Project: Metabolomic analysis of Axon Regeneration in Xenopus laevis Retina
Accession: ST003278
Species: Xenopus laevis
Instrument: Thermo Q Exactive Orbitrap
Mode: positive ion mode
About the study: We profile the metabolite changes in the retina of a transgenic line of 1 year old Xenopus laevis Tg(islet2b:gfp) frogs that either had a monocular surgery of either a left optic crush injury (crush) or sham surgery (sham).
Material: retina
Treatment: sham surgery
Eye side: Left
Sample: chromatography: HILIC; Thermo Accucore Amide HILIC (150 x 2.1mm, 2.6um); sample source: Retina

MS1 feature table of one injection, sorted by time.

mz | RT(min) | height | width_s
118.1227 | 12.26 | 1.5e5 | 4
261.1302 | 12.26 | 1.5e5 | 4
167.0124 | 12.26 | 1.4e5 | 4
168.1128 | 12.26 | 1.4e5 | 4
240.1799 | 12.26 | 1.2e5 | 4
123.0791 | 12.26 | 1.2e5 | 4
226.9509 | 12.26 | 1.2e5 | 4
331.2082 | 12.26 | 1.2e5 | 4
202.1797 | 12.26 | 1.2e5 | 4
116.1070 | 12.26 | 1.1e5 | 4
296.2424 | 12.26 | 1.1e5 | 4
263.0882 | 12.26 | 1.1e5 | 4
114.1278 | 12.26 | 1.1e5 | 4
167.1539 | 12.26 | 1.0e5 | 4
196.1440 | 12.26 | 1.0e5 | 4
336.2734 | 12.26 | 1.0e5 | 4
360.3614 | 12.26 | 1.0e5 | 4
90.0917 | 12.26 | 9.8e4 | 4
141.1019 | 12.26 | 9.8e4 | 4
132.1017 | 12.26 | 9.7e4 | 4
139.1227 | 12.26 | 8.9e4 | 4
620.4353 | 12.26 | 8.5e4 | 4
113.1073 | 12.30 | 2.8e5 | 6
102.0915 | 12.37 | 3.0e5 | 4
74.0969 | 12.38 | 6.7e5 | 4
105.0424 | 12.38 | 3.5e5 | 4
144.9818 | 12.45 | 3.1e5 | 4
298.3096 | 12.45 | 1.5e5 | 4
282.3147 | 12.45 | 1.1e5 | 4
256.2991 | 12.45 | 1.0e5 | 4
146.1172 | 12.45 | 9.1e4 | 4
86.0968 | 12.47 | 4.5e5 | 9
113.1074 | 12.52 | 7.9e5 | 6
279.0925 | 12.52 | 4.1e5 | 7
273.1664 | 12.52 | 3.9e5 | 7
352.1814 | 12.52 | 2.7e5 | 7
324.1502 | 12.52 | 1.8e5 | 7
217.1041 | 12.52 | 1.8e5 | 7
313.1976 | 12.52 | 1.7e5 | 7
255.1560 | 12.52 | 1.4e5 | 7
215.1249 | 12.52 | 1.4e5 | 4
111.0918 | 12.52 | 1.4e5 | 8
203.1750 | 12.52 | 1.3e5 | 8
208.0389 | 12.52 | 1.3e5 | 6
196.2055 | 12.52 | 1.2e5 | 6
125.1072 | 12.52 | 1.0e5 | 7
337.1454 | 12.52 | 9.4e4 | 8
250.2006 | 12.52 | 9.3e4 | 7
308.2422 | 12.52 | 9.3e4 | 6
182.1899 | 12.52 | 9.1e4 | 6
222.1694 | 12.52 | 8.7e4 | 4
86.0968 | 12.57 | 6.1e5 | 8
105.0425 | 12.57 | 4.7e5 | 4
83.0608 | 12.57 | 2.9e5 | 13
332.3301 | 12.57 | 2.1e5 | 8
88.1125 | 12.57 | 1.4e5 | 7
146.9800 | 12.57 | 1.3e5 | 17
304.2990 | 12.57 | 9.2e4 | 8
105.0424 | 12.61 | 8.7e5 | 5
102.0915 | 12.61 | 8.2e5 | 4
105.1105 | 12.61 | 2.8e5 | 9
102.1279 | 12.61 | 2.0e5 | 17
79.9902 | 12.61 | 1.7e5 | 9
105.0425 | 12.73 | 4.5e5 | 4
86.0968 | 12.73 | 4.1e5 | 4
113.1074 | 12.77 | 8.8e5 | 4
105.1105 | 12.77 | 7.5e5 | 4
102.1280 | 12.77 | 4.2e5 | 4
88.1125 | 12.77 | 3.9e5 | 4
273.1665 | 12.77 | 3.2e5 | 4
83.0608 | 12.77 | 3.0e5 | 4
279.0925 | 12.77 | 2.9e5 | 4
332.3302 | 12.77 | 2.6e5 | 4
352.1814 | 12.77 | 2.5e5 | 4
111.0918 | 12.77 | 2.1e5 | 4
79.9902 | 12.77 | 2.1e5 | 4
298.3096 | 12.77 | 1.9e5 | 4
203.1750 | 12.77 | 1.5e5 | 4
324.1503 | 12.77 | 1.5e5 | 4
217.1042 | 12.77 | 1.4e5 | 4
282.3147 | 12.77 | 1.3e5 | 4
146.1172 | 12.77 | 1.2e5 | 4
256.2991 | 12.77 | 1.2e5 | 4
313.1976 | 12.77 | 1.2e5 | 4
304.2990 | 12.77 | 1.2e5 | 4
95.0607 | 12.77 | 9.9e4 | 4
97.0763 | 12.77 | 9.9e4 | 4
300.3252 | 12.77 | 9.7e4 | 4
215.1249 | 12.77 | 9.1e4 | 4
353.1443 | 12.77 | 8.9e4 | 4
104.1070 | 12.80 | 7.8e5 | 4
102.0917 | 12.80 | 1.2e5 | 6
86.0968 | 12.87 | 5.6e5 | 4
215.1248 | 12.87 | 1.1e5 | 4
337.1454 | 12.87 | 9.9e4 | 4
105.1105 | 12.89 | 8.4e5 | 4
79.9902 | 12.89 | 7.5e5 | 4
332.3302 | 12.89 | 5.8e5 | 4
88.1125 | 12.89 | 5.2e5 | 4
273.1664 | 12.89 | 4.8e5 | 4
298.3096 | 12.89 | 4.1e5 | 4
102.1280 | 12.89 | 3.8e5 | 5
279.0925 | 12.89 | 3.6e5 | 4
352.1814 | 12.89 | 3.1e5 | 4
282.3147 | 12.89 | 3.1e5 | 4
256.2992 | 12.89 | 2.9e5 | 4
304.2990 | 12.89 | 2.8e5 | 4
111.0918 | 12.89 | 2.2e5 | 4
217.1041 | 12.89 | 2.2e5 | 4
146.1172 | 12.89 | 2.2e5 | 4
313.1976 | 12.89 | 2.1e5 | 4
300.3253 | 12.89 | 2.0e5 | 4
95.0607 | 12.89 | 1.9e5 | 4
353.1443 | 12.89 | 1.9e5 | 4
324.1503 | 12.89 | 1.8e5 | 4
263.0882 | 12.89 | 1.7e5 | 4
360.3614 | 12.89 | 1.6e5 | 4
87.0921 | 12.89 | 1.5e5 | 4
167.1539 | 12.89 | 1.5e5 | 4
121.0162 | 12.89 | 1.3e5 | 4
196.2056 | 12.89 | 1.3e5 | 4
118.1226 | 12.89 | 1.3e5 | 4
132.1017 | 12.89 | 1.1e5 | 4
255.1559 | 12.89 | 1.1e5 | 4
125.1072 | 12.89 | 9.8e4 | 4
155.1441 | 12.89 | 9.8e4 | 4
331.2081 | 12.89 | 9.7e4 | 4
130.1589 | 12.89 | 9.7e4 | 4
277.1133 | 12.89 | 9.6e4 | 4
308.2422 | 12.89 | 9.2e4 | 4
97.0763 | 12.89 | 9.1e4 | 5
296.2940 | 12.89 | 9.1e4 | 4
146.9800 | 12.89 | 8.9e4 | 5
182.1900 | 12.89 | 8.8e4 | 4
305.1562 | 12.89 | 8.5e4 | 4
86.0968 | 12.92 | 7.6e5 | 4
88.1125 | 13.01 | 8.5e5 | 4
298.3097 | 13.01 | 7.7e5 | 4
102.1280 | 13.01 | 7.1e5 | 4
324.1504 | 13.01 | 7.0e5 | 4
144.9819 | 13.01 | 6.3e5 | 4
83.0609 | 13.01 | 5.9e5 | 4
282.3148 | 13.01 | 5.9e5 | 4
146.1173 | 13.01 | 5.6e5 | 4
203.1750 | 13.01 | 5.3e5 | 4
217.1042 | 13.01 | 5.2e5 | 4
304.2991 | 13.01 | 5.2e5 | 4
79.9902 | 13.01 | 5.1e5 | 4
256.2992 | 13.01 | 4.8e5 | 4
111.0918 | 13.01 | 4.3e5 | 4
313.1977 | 13.01 | 4.2e5 | 4
353.1445 | 13.01 | 4.0e5 | 4
263.0883 | 13.01 | 3.9e5 | 4
300.3253 | 13.01 | 3.7e5 | 4
215.1250 | 13.01 | 3.4e5 | 4
132.1018 | 13.01 | 3.2e5 | 4
360.3615 | 13.01 | 3.1e5 | 4
255.1561 | 13.01 | 3.1e5 | 5
118.1227 | 13.01 | 3.1e5 | 4
125.1073 | 13.01 | 2.9e5 | 4
167.1540 | 13.01 | 2.8e5 | 4
337.1456 | 13.01 | 2.8e5 | 4
196.2056 | 13.01 | 2.7e5 | 4
261.1303 | 13.01 | 2.5e5 | 4
202.1798 | 13.01 | 2.4e5 | 4
130.1589 | 13.01 | 2.4e5 | 4
331.2083 | 13.01 | 2.2e5 | 4
155.1442 | 13.01 | 2.1e5 | 4
119.1179 | 13.01 | 2.1e5 | 4
240.1800 | 13.01 | 2.1e5 | 4
182.1900 | 13.01 | 1.9e5 | 4
193.1332 | 13.01 | 1.9e5 | 4
305.1563 | 13.01 | 1.9e5 | 4
226.9510 | 13.01 | 1.9e5 | 4
116.1071 | 13.01 | 1.9e5 | 4
308.2423 | 13.01 | 1.9e5 | 4
296.2941 | 13.01 | 1.7e5 | 4
277.1134 | 13.01 | 1.7e5 | 4
296.2424 | 13.01 | 1.6e5 | 4
168.1128 | 13.01 | 1.5e5 | 5
250.2007 | 13.01 | 1.5e5 | 4
222.1695 | 13.01 | 1.5e5 | 4
139.1228 | 13.01 | 1.5e5 | 4
576.4093 | 13.01 | 1.5e5 | 4
620.4354 | 13.01 | 1.4e5 | 4
342.3358 | 13.01 | 1.4e5 | 4
132.0766 | 13.01 | 1.4e5 | 5
597.3386 | 13.01 | 1.4e5 | 4
414.3356 | 13.01 | 1.4e5 | 4
100.1124 | 13.01 | 1.3e5 | 4
97.0763 | 13.01 | 1.3e5 | 4
336.2735 | 13.01 | 1.3e5 | 4
127.1229 | 13.01 | 1.2e5 | 4
208.0389 | 13.01 | 1.2e5 | 4
553.3125 | 13.01 | 1.2e5 | 4
346.3096 | 13.01 | 1.2e5 | 4
251.1847 | 13.01 | 1.2e5 | 5
664.4615 | 13.01 | 1.1e5 | 4
532.3831 | 13.01 | 1.1e5 | 4
95.0607 | 13.01 | 1.1e5 | 4
205.1907 | 13.01 | 1.1e5 | 4
153.1384 | 13.01 | 1.1e5 | 4
312.2889 | 13.01 | 1.1e5 | 5
641.3647 | 13.01 | 1.0e5 | 4
344.2271 | 13.01 | 1.0e5 | 4
268.2111 | 13.01 | 1.0e5 | 4
81.0452 | 13.01 | 9.9e4 | 4
493.3123 | 13.01 | 9.7e4 | 4
196.1441 | 13.01 | 9.5e4 | 4
349.1824 | 13.01 | 9.4e4 | 5
205.0790 | 13.01 | 9.3e4 | 10
280.2992 | 13.01 | 9.2e4 | 4
685.3910 | 13.01 | 8.9e4 | 5
141.1020 | 13.01 | 8.9e4 | 5
114.1278 | 13.01 | 8.8e4 | 4
212.1488 | 13.01 | 8.7e4 | 4
141.1384 | 13.01 | 8.7e4 | 5
387.0862 | 13.01 | 8.6e4 | 5
226.0116 | 13.01 | 8.6e4 | 5
74.0969 | 13.19 | 4.0e5 | 4
74.0970 | 13.22 | 6.3e5 | 5
86.0968 | 13.25 | 5.8e5 | 4
298.3097 | 13.31 | 7.9e5 | 4
324.1503 | 13.31 | 7.7e5 | 4
102.1280 | 13.31 | 7.6e5 | 4
273.1665 | 13.31 | 5.8e5 | 4
282.3148 | 13.31 | 5.7e5 | 4
304.2990 | 13.31 | 4.9e5 | 4
146.1172 | 13.31 | 4.8e5 | 4
256.2992 | 13.31 | 4.3e5 | 3
300.3253 | 13.31 | 4.1e5 | 4
203.1750 | 13.31 | 3.9e5 | 4
353.1443 | 13.31 | 3.9e5 | 3
263.0882 | 13.31 | 3.8e5 | 4
144.9818 | 13.31 | 3.7e5 | 4
132.1017 | 13.31 | 3.4e5 | 4
360.3614 | 13.31 | 3.3e5 | 4
217.1042 | 13.31 | 3.0e5 | 3
118.1227 | 13.31 | 2.9e5 | 4
111.0918 | 13.31 | 2.9e5 | 4
167.1539 | 13.31 | 2.8e5 | 4
87.0921 | 13.31 | 2.5e5 | 4
155.1441 | 13.31 | 2.5e5 | 4
313.1976 | 13.31 | 2.5e5 | 4
116.1070 | 13.31 | 2.1e5 | 4
277.1134 | 13.31 | 2.0e5 | 4
130.1589 | 13.31 | 1.9e5 | 4
125.1072 | 13.31 | 1.8e5 | 4
337.1455 | 13.31 | 1.8e5 | 3
119.1179 | 13.31 | 1.8e5 | 4
597.3383 | 13.31 | 1.7e5 | 3
215.1249 | 13.31 | 1.7e5 | 3
576.4093 | 13.31 | 1.7e5 | 3
196.2056 | 13.31 | 1.6e5 | 3
296.2940 | 13.31 | 1.6e5 | 4
115.1230 | 13.31 | 1.6e5 | 4
121.0162 | 13.31 | 1.5e5 | 3
95.0607 | 13.31 | 1.5e5 | 4
308.2423 | 13.31 | 1.5e5 | 4
342.3358 | 13.31 | 1.5e5 | 4
240.1799 | 13.31 | 1.5e5 | 4
331.2081 | 13.31 | 1.5e5 | 4
296.2424 | 13.31 | 1.4e5 | 3
255.1560 | 13.31 | 1.4e5 | 3
100.1123 | 13.31 | 1.4e5 | 4
368.3513 | 13.31 | 1.3e5 | 4
532.3830 | 13.31 | 1.3e5 | 4
336.2735 | 13.31 | 1.3e5 | 3
414.3354 | 13.31 | 1.2e5 | 4
97.0763 | 13.31 | 1.2e5 | 4
553.3123 | 13.31 | 1.2e5 | 4
182.1900 | 13.31 | 1.2e5 | 4
193.1332 | 13.31 | 1.2e5 | 3
371.0913 | 13.31 | 1.2e5 | 4
346.3094 | 13.31 | 1.2e5 | 4
226.9509 | 13.31 | 1.2e5 | 4
81.0452 | 13.31 | 1.2e5 | 3
620.4354 | 13.31 | 1.2e5 | 4
261.1302 | 13.31 | 1.2e5 | 4
250.2006 | 13.31 | 1.1e5 | 3
641.3645 | 13.31 | 1.1e5 | 4
305.1562 | 13.31 | 1.1e5 | 4
202.1797 | 13.31 | 1.1e5 | 3
123.0790 | 13.31 | 1.0e5 | 4
139.1227 | 13.31 | 1.0e5 | 4
153.1383 | 13.31 | 1.0e5 | 3
664.4614 | 13.31 | 1.0e5 | 4
114.1278 | 13.31 | 9.6e4 | 4
312.2887 | 13.31 | 9.1e4 | 4
387.0861 | 13.31 | 9.0e4 | 3
330.3146 | 13.31 | 8.8e4 | 3
222.1694 | 13.31 | 8.7e4 | 4
81.9883 | 13.31 | 8.7e4 | 4
205.1906 | 13.31 | 8.6e4 | 4
708.4873 | 13.31 | 8.5e4 | 4
298.3097 | 13.39 | 8.6e5 | 3
105.1105 | 13.39 | 7.7e5 | 4
273.1666 | 13.39 | 7.6e5 | 3
282.3148 | 13.39 | 7.0e5 | 3
324.1504 | 13.39 | 6.9e5 | 3
88.1125 | 13.39 | 6.8e5 | 4
146.1173 | 13.39 | 6.3e5 | 3
256.2992 | 13.39 | 5.4e5 | 3
144.9819 | 13.39 | 5.4e5 | 4
304.2991 | 13.39 | 5.2e5 | 3
353.1445 | 13.39 | 4.6e5 | 3
263.0883 | 13.39 | 4.6e5 | 3
83.0609 | 13.39 | 4.4e5 | 4
300.3254 | 13.39 | 4.4e5 | 3
203.1750 | 13.39 | 4.3e5 | 3
132.1018 | 13.39 | 4.3e5 | 3
217.1042 | 13.39 | 3.7e5 | 3
102.1280 | 13.39 | 3.7e5 | 4
360.3615 | 13.39 | 3.5e5 | 3
167.1540 | 13.39 | 3.4e5 | 3
155.1442 | 13.39 | 2.8e5 | 3
118.1227 | 13.39 | 2.8e5 | 3
79.9902 | 13.39 | 2.7e5 | 4
313.1977 | 13.39 | 2.7e5 | 3
277.1134 | 13.39 | 2.6e5 | 3
130.1589 | 13.39 | 2.5e5 | 3
125.1073 | 13.39 | 2.3e5 | 3
111.0918 | 13.39 | 2.2e5 | 3
215.1250 | 13.39 | 2.1e5 | 3
296.2941 | 13.39 | 2.0e5 | 3
337.1456 | 13.39 | 1.9e5 | 3
196.2056 | 13.39 | 1.9e5 | 3
342.3358 | 13.39 | 1.9e5 | 3
193.1332 | 13.39 | 1.7e5 | 3
182.1900 | 13.39 | 1.7e5 | 3
116.1071 | 13.39 | 1.6e5 | 3
240.1800 | 13.39 | 1.6e5 | 3
226.9510 | 13.39 | 1.6e5 | 3
305.1563 | 13.39 | 1.6e5 | 3
139.1227 | 13.39 | 1.5e5 | 3
261.1303 | 13.39 | 1.5e5 | 3
153.1384 | 13.39 | 1.5e5 | 3
331.2083 | 13.39 | 1.5e5 | 3
296.2425 | 13.39 | 1.5e5 | 3
597.3386 | 13.39 | 1.4e5 | 3
532.3832 | 13.39 | 1.4e5 | 3
308.2424 | 13.39 | 1.4e5 | 3
255.1561 | 13.39 | 1.4e5 | 3
641.3647 | 13.39 | 1.4e5 | 3
119.1179 | 13.39 | 1.4e5 | 3
576.4093 | 13.39 | 1.3e5 | 3
160.1329 | 13.39 | 1.3e5 | 3
202.1798 | 13.39 | 1.3e5 | 3
553.3124 | 13.39 | 1.3e5 | 3
620.4354 | 13.39 | 1.3e5 | 3
346.3096 | 13.39 | 1.3e5 | 3
336.2735 | 13.39 | 1.3e5 | 3
414.3356 | 13.39 | 1.2e5 | 3
312.2888 | 13.39 | 1.1e5 | 3
664.4616 | 13.39 | 1.1e5 | 3
368.3514 | 13.39 | 1.0e5 | 3
349.1824 | 13.39 | 1.0e5 | 3
371.0914 | 13.39 | 1.0e5 | 3
537.3385 | 13.39 | 9.5e4 | 3
685.3910 | 13.39 | 9.4e4 | 3
488.3569 | 13.39 | 9.4e4 | 3
340.3202 | 13.39 | 9.1e4 | 3
270.2785 | 13.39 | 9.0e4 | 3
493.3125 | 13.39 | 9.0e4 | 3
100.1123 | 13.39 | 8.9e4 | 4
250.2007 | 13.39 | 8.9e4 | 3
205.1907 | 13.39 | 8.8e4 | 4
114.1278 | 13.39 | 8.8e4 | 3
387.0862 | 13.39 | 8.8e4 | 3
280.2992 | 13.39 | 8.6e4 | 3
708.4878 | 13.39 | 8.6e4 | 3
79.9902 | 13.48 | 8.2e5 | 3
273.1664 | 13.48 | 7.9e5 | 3
282.3147 | 13.48 | 7.4e5 | 3
75.1003 | 13.48 | 6.3e5 | 3
203.1749 | 13.48 | 6.1e5 | 3
146.1172 | 13.48 | 6.1e5 | 3
304.2989 | 13.48 | 5.6e5 | 3
256.2991 | 13.48 | 5.3e5 | 3
353.1442 | 13.48 | 4.8e5 | 3
87.1002 | 13.48 | 4.7e5 | 3
300.3252 | 13.48 | 4.6e5 | 3
263.0881 | 13.48 | 4.4e5 | 3
132.1017 | 13.48 | 4.4e5 | 3
111.0918 | 13.48 | 3.8e5 | 3
167.1539 | 13.48 | 3.8e5 | 3
118.1226 | 13.48 | 3.6e5 | 3
360.3613 | 13.48 | 3.5e5 | 3
217.1041 | 13.48 | 3.4e5 | 3
155.1441 | 13.48 | 3.1e5 | 3
313.1975 | 13.48 | 2.9e5 | 3
100.1123 | 13.48 | 2.5e5 | 3
125.1072 | 13.48 | 2.5e5 | 3
240.1799 | 13.48 | 2.5e5 | 3
95.0607 | 13.48 | 2.5e5 | 3
215.1249 | 13.48 | 2.5e5 | 3
296.2423 | 13.48 | 2.5e5 | 3
277.1132 | 13.48 | 2.5e5 | 3
130.1589 | 13.48 | 2.3e5 | 3
116.1070 | 13.48 | 2.3e5 | 3
